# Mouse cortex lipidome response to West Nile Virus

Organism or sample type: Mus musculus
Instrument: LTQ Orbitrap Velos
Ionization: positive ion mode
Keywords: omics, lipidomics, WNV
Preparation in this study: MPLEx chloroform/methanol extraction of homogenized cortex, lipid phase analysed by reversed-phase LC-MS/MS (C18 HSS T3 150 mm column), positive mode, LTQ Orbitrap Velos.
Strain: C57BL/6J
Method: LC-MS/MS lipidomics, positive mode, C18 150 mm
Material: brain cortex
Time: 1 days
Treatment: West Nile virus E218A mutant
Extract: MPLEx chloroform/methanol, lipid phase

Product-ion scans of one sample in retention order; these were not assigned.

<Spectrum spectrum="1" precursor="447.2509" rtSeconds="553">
<peak_list>
<Peak m_z="221.083" rel="9"/>
<Peak m_z="239.094" rel="12"/>
<Peak m_z="249.078" rel="12"/>
<Peak m_z="318.242" rel="14"/>
<Peak m_z="332.258" rel="13"/>
<Peak m_z="391.106" rel="100"/>
<Peak m_z="412.319" rel="10"/>
<Peak m_z="413.304" rel="45"/>
<Peak m_z="429.229" rel="19"/>
<Peak m_z="430.330" rel="41"/>
</peak_list>
</Spectrum>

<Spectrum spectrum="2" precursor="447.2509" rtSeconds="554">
<peak_list>
<Peak m_z="141.024" rel="22"/>
<Peak m_z="239.148" rel="9"/>
<Peak m_z="289.210" rel="24"/>
<Peak m_z="307.136" rel="10"/>
<Peak m_z="349.318" rel="16"/>
<Peak m_z="391.101" rel="50"/>
<Peak m_z="415.278" rel="9"/>
<Peak m_z="429.232" rel="94"/>
<Peak m_z="430.360" rel="100"/>
<Peak m_z="431.197" rel="9"/>
</peak_list>
</Spectrum>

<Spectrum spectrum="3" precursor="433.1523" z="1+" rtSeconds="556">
<peak_list>
<Peak m_z="215.071" rel="10"/>
<Peak m_z="223.048" rel="10"/>
<Peak m_z="245.027" rel="13"/>
<Peak m_z="279.073" rel="38"/>
<Peak m_z="320.973" rel="55"/>
<Peak m_z="322.928" rel="13"/>
<Peak m_z="335.178" rel="20"/>
<Peak m_z="377.095" rel="100"/>
<Peak m_z="387.254" rel="19"/>
<Peak m_z="388.199" rel="95"/>
</peak_list>
</Spectrum>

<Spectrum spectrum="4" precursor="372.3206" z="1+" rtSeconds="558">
<peak_list>
<Peak m_z="101.059" rel="63"/>
<Peak m_z="111.044" rel="100"/>
<Peak m_z="125.015" rel="72"/>
<Peak m_z="128.953" rel="98"/>
<Peak m_z="129.054" rel="98"/>
<Peak m_z="179.063" rel="55"/>
<Peak m_z="195.036" rel="53"/>
<Peak m_z="196.039" rel="63"/>
<Peak m_z="206.074" rel="70"/>
<Peak m_z="290.191" rel="63"/>
</peak_list>
</Spectrum>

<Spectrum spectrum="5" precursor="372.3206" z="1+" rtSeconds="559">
<peak_list>
<Peak m_z="129.064" rel="20"/>
<Peak m_z="259.257" rel="31"/>
<Peak m_z="260.225" rel="49"/>
<Peak m_z="291.257" rel="12"/>
<Peak m_z="309.192" rel="36"/>
<Peak m_z="327.212" rel="100"/>
<Peak m_z="336.362" rel="15"/>
<Peak m_z="354.208" rel="32"/>
<Peak m_z="355.331" rel="21"/>
<Peak m_z="356.081" rel="60"/>
</peak_list>
</Spectrum>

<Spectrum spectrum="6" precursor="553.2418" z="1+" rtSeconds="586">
<peak_list>
<Peak m_z="294.251" rel="14"/>
<Peak m_z="449.353" rel="14"/>
<Peak m_z="468.894" rel="16"/>
<Peak m_z="477.468" rel="19"/>
<Peak m_z="478.385" rel="13"/>
<Peak m_z="495.325" rel="100"/>
<Peak m_z="508.756" rel="38"/>
<Peak m_z="517.312" rel="23"/>
<Peak m_z="535.348" rel="50"/>
<Peak m_z="536.343" rel="25"/>
</peak_list>
</Spectrum>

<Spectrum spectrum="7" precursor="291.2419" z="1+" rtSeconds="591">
<peak_list>
<Peak m_z="151.190" rel="24"/>
<Peak m_z="206.004" rel="37"/>
<Peak m_z="208.144" rel="22"/>
<Peak m_z="221.141" rel="11"/>
<Peak m_z="231.168" rel="12"/>
<Peak m_z="245.192" rel="10"/>
<Peak m_z="246.245" rel="20"/>
<Peak m_z="263.186" rel="17"/>
<Peak m_z="273.264" rel="67"/>
<Peak m_z="274.152" rel="100"/>
</peak_list>
</Spectrum>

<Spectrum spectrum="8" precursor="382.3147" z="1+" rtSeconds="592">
<peak_list>
<Peak m_z="103.006" rel="100"/>
<Peak m_z="175.013" rel="62"/>
<Peak m_z="324.282" rel="5"/>
<Peak m_z="337.207" rel="32"/>
<Peak m_z="346.232" rel="5"/>
<Peak m_z="350.343" rel="5"/>
<Peak m_z="364.202" rel="30"/>
<Peak m_z="365.233" rel="15"/>
</peak_list>
</Spectrum>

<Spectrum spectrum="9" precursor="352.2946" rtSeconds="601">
<peak_list>
<Peak m_z="102.884" rel="29"/>
<Peak m_z="128.953" rel="100"/>
<Peak m_z="146.928" rel="35"/>
<Peak m_z="159.064" rel="47"/>
<Peak m_z="165.030" rel="43"/>
<Peak m_z="166.084" rel="38"/>
<Peak m_z="166.814" rel="28"/>
<Peak m_z="235.993" rel="30"/>
<Peak m_z="270.241" rel="56"/>
<Peak m_z="335.292" rel="49"/>
</peak_list>
</Spectrum>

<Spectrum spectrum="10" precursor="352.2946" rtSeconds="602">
<peak_list>
<Peak m_z="207.121" rel="37"/>
<Peak m_z="270.317" rel="12"/>
<Peak m_z="275.141" rel="31"/>
<Peak m_z="289.293" rel="44"/>
<Peak m_z="292.228" rel="38"/>
<Peak m_z="294.268" rel="18"/>
<Peak m_z="296.068" rel="13"/>
<Peak m_z="307.360" rel="75"/>
<Peak m_z="334.352" rel="100"/>
<Peak m_z="335.304" rel="92"/>
</peak_list>
</Spectrum>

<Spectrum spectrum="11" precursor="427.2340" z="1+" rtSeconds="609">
<peak_list>
<Peak m_z="129.065" rel="13"/>
<Peak m_z="269.170" rel="100"/>
<Peak m_z="287.193" rel="27"/>
<Peak m_z="409.284" rel="10"/>
</peak_list>
</Spectrum>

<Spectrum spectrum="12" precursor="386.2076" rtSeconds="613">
<peak_list>
<Peak m_z="114.128" rel="39"/>
<Peak m_z="119.940" rel="42"/>
<Peak m_z="124.039" rel="48"/>
<Peak m_z="132.088" rel="50"/>
<Peak m_z="168.102" rel="55"/>
<Peak m_z="185.128" rel="74"/>
<Peak m_z="249.807" rel="41"/>
<Peak m_z="366.677" rel="40"/>
<Peak m_z="368.339" rel="100"/>
<Peak m_z="384.131" rel="73"/>
</peak_list>
</Spectrum>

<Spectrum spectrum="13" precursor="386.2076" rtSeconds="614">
<peak_list>
<Peak m_z="185.154" rel="9"/>
<Peak m_z="293.223" rel="7"/>
<Peak m_z="341.194" rel="100"/>
<Peak m_z="342.227" rel="5"/>
<Peak m_z="368.357" rel="13"/>
<Peak m_z="369.281" rel="11"/>
</peak_list>
</Spectrum>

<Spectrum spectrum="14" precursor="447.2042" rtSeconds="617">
<peak_list>
<Peak m_z="165.031" rel="5"/>
<Peak m_z="241.062" rel="2"/>
<Peak m_z="297.124" rel="5"/>
<Peak m_z="353.187" rel="36"/>
<Peak m_z="391.142" rel="19"/>
<Peak m_z="447.204" rel="100"/>
</peak_list>
</Spectrum>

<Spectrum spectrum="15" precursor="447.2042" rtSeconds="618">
<peak_list>
<Peak m_z="141.141" rel="4"/>
<Peak m_z="289.082" rel="7"/>
<Peak m_z="297.068" rel="4"/>
<Peak m_z="353.170" rel="78"/>
<Peak m_z="391.163" rel="100"/>
<Peak m_z="429.284" rel="15"/>
</peak_list>
</Spectrum>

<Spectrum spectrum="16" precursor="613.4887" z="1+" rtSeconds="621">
<peak_list>
<Peak m_z="128.953" rel="12"/>
<Peak m_z="217.052" rel="8"/>
<Peak m_z="300.215" rel="19"/>
<Peak m_z="318.226" rel="100"/>
<Peak m_z="356.072" rel="15"/>
<Peak m_z="357.066" rel="18"/>
<Peak m_z="358.067" rel="20"/>
<Peak m_z="527.211" rel="59"/>
<Peak m_z="577.456" rel="79"/>
<Peak m_z="595.469" rel="17"/>
</peak_list>
</Spectrum>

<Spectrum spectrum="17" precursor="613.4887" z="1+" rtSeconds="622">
<peak_list>
<Peak m_z="355.103" rel="13"/>
<Peak m_z="356.092" rel="29"/>
<Peak m_z="357.042" rel="40"/>
<Peak m_z="358.048" rel="30"/>
<Peak m_z="527.374" rel="18"/>
<Peak m_z="553.197" rel="6"/>
<Peak m_z="577.488" rel="80"/>
<Peak m_z="580.146" rel="7"/>
<Peak m_z="595.460" rel="100"/>
<Peak m_z="596.249" rel="12"/>
</peak_list>
</Spectrum>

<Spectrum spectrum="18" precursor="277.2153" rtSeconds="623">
<peak_list>
<Peak m_z="137.020" rel="45"/>
<Peak m_z="138.958" rel="19"/>
<Peak m_z="221.089" rel="74"/>
<Peak m_z="232.041" rel="25"/>
<Peak m_z="241.242" rel="41"/>
<Peak m_z="242.125" rel="31"/>
<Peak m_z="243.138" rel="21"/>
<Peak m_z="249.108" rel="39"/>
<Peak m_z="260.229" rel="100"/>
<Peak m_z="261.188" rel="20"/>
</peak_list>
</Spectrum>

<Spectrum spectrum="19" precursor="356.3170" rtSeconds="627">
<peak_list>
<Peak m_z="212.070" rel="9"/>
<Peak m_z="256.167" rel="9"/>
<Peak m_z="268.065" rel="8"/>
<Peak m_z="269.119" rel="14"/>
<Peak m_z="270.109" rel="8"/>
<Peak m_z="293.130" rel="18"/>
<Peak m_z="311.157" rel="100"/>
<Peak m_z="321.076" rel="8"/>
<Peak m_z="338.249" rel="34"/>
<Peak m_z="339.260" rel="17"/>
</peak_list>
</Spectrum>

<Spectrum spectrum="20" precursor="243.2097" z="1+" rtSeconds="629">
<peak_list>
<Peak m_z="131.082" rel="28"/>
<Peak m_z="145.029" rel="36"/>
<Peak m_z="147.061" rel="25"/>
<Peak m_z="159.057" rel="64"/>
<Peak m_z="161.109" rel="44"/>
<Peak m_z="173.070" rel="100"/>
<Peak m_z="175.191" rel="21"/>
<Peak m_z="187.082" rel="97"/>
<Peak m_z="201.116" rel="46"/>
<Peak m_z="215.176" rel="38"/>
</peak_list>
</Spectrum>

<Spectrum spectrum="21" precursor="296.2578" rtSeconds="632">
<peak_list>
<Peak m_z="243.131" rel="5"/>
<Peak m_z="261.183" rel="13"/>
<Peak m_z="278.204" rel="15"/>
<Peak m_z="279.188" rel="100"/>
</peak_list>
</Spectrum>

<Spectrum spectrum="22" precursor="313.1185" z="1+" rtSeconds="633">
<peak_list>
<Peak m_z="91.058" rel="8"/>
<Peak m_z="175.013" rel="22"/>
<Peak m_z="183.100" rel="15"/>
<Peak m_z="205.086" rel="39"/>
<Peak m_z="227.066" rel="8"/>
<Peak m_z="239.118" rel="8"/>
<Peak m_z="241.292" rel="5"/>
<Peak m_z="257.086" rel="100"/>
<Peak m_z="294.359" rel="4"/>
<Peak m_z="295.210" rel="31"/>
</peak_list>
</Spectrum>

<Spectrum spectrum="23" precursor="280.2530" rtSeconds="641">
<peak_list>
<Peak m_z="245.178" rel="33"/>
<Peak m_z="262.152" rel="12"/>
<Peak m_z="263.153" rel="100"/>
</peak_list>
</Spectrum>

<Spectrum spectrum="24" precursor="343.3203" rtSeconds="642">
<peak_list>
<Peak m_z="143.167" rel="8"/>
<Peak m_z="231.074" rel="10"/>
<Peak m_z="243.165" rel="16"/>
<Peak m_z="280.057" rel="95"/>
<Peak m_z="295.283" rel="20"/>
<Peak m_z="297.105" rel="11"/>
<Peak m_z="298.225" rel="39"/>
<Peak m_z="311.306" rel="15"/>
<Peak m_z="325.238" rel="100"/>
<Peak m_z="326.333" rel="21"/>
</peak_list>
</Spectrum>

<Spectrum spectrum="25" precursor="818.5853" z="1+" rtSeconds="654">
<peak_list>
<Peak m_z="483.479" rel="5"/>
<Peak m_z="633.627" rel="100"/>
<Peak m_z="678.418" rel="6"/>
<Peak m_z="731.587" rel="8"/>
<Peak m_z="740.357" rel="8"/>
<Peak m_z="773.760" rel="5"/>
<Peak m_z="800.575" rel="16"/>
<Peak m_z="818.586" rel="31"/>
</peak_list>
</Spectrum>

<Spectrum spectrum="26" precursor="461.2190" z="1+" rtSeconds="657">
<peak_list>
<Peak m_z="109.041" rel="2"/>
<Peak m_z="128.953" rel="5"/>
<Peak m_z="165.031" rel="14"/>
<Peak m_z="241.062" rel="3"/>
<Peak m_z="297.124" rel="7"/>
<Peak m_z="353.187" rel="57"/>
<Peak m_z="405.157" rel="23"/>
<Peak m_z="461.220" rel="100"/>
</peak_list>
</Spectrum>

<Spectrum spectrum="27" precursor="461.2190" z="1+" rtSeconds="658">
<peak_list>
<Peak m_z="164.911" rel="6"/>
<Peak m_z="255.297" rel="6"/>
<Peak m_z="297.028" rel="5"/>
<Peak m_z="353.130" rel="100"/>
<Peak m_z="405.119" rel="92"/>
<Peak m_z="415.287" rel="5"/>
<Peak m_z="416.207" rel="5"/>
<Peak m_z="417.098" rel="5"/>
<Peak m_z="443.299" rel="26"/>
<Peak m_z="444.398" rel="22"/>
</peak_list>
</Spectrum>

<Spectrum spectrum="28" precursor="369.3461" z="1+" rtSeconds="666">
<peak_list>
<Peak m_z="227.046" rel="16"/>
<Peak m_z="313.120" rel="8"/>
<Peak m_z="327.077" rel="100"/>
<Peak m_z="328.079" rel="6"/>
<Peak m_z="369.346" rel="11"/>
</peak_list>
</Spectrum>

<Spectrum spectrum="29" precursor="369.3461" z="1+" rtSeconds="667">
<peak_list>
<Peak m_z="227.066" rel="34"/>
<Peak m_z="278.304" rel="18"/>
<Peak m_z="281.122" rel="17"/>
<Peak m_z="283.136" rel="12"/>
<Peak m_z="313.117" rel="100"/>
<Peak m_z="323.165" rel="12"/>
<Peak m_z="324.321" rel="65"/>
<Peak m_z="327.116" rel="74"/>
<Peak m_z="351.237" rel="91"/>
<Peak m_z="352.298" rel="20"/>
</peak_list>
</Spectrum>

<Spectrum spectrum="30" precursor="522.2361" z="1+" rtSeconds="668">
<peak_list>
<Peak m_z="201.062" rel="13"/>
<Peak m_z="449.069" rel="100"/>
<Peak m_z="462.293" rel="8"/>
<Peak m_z="466.224" rel="15"/>
<Peak m_z="476.281" rel="5"/>
<Peak m_z="477.334" rel="14"/>
<Peak m_z="478.361" rel="7"/>
<Peak m_z="504.185" rel="84"/>
<Peak m_z="505.225" rel="83"/>
<Peak m_z="513.540" rel="6"/>
</peak_list>
</Spectrum>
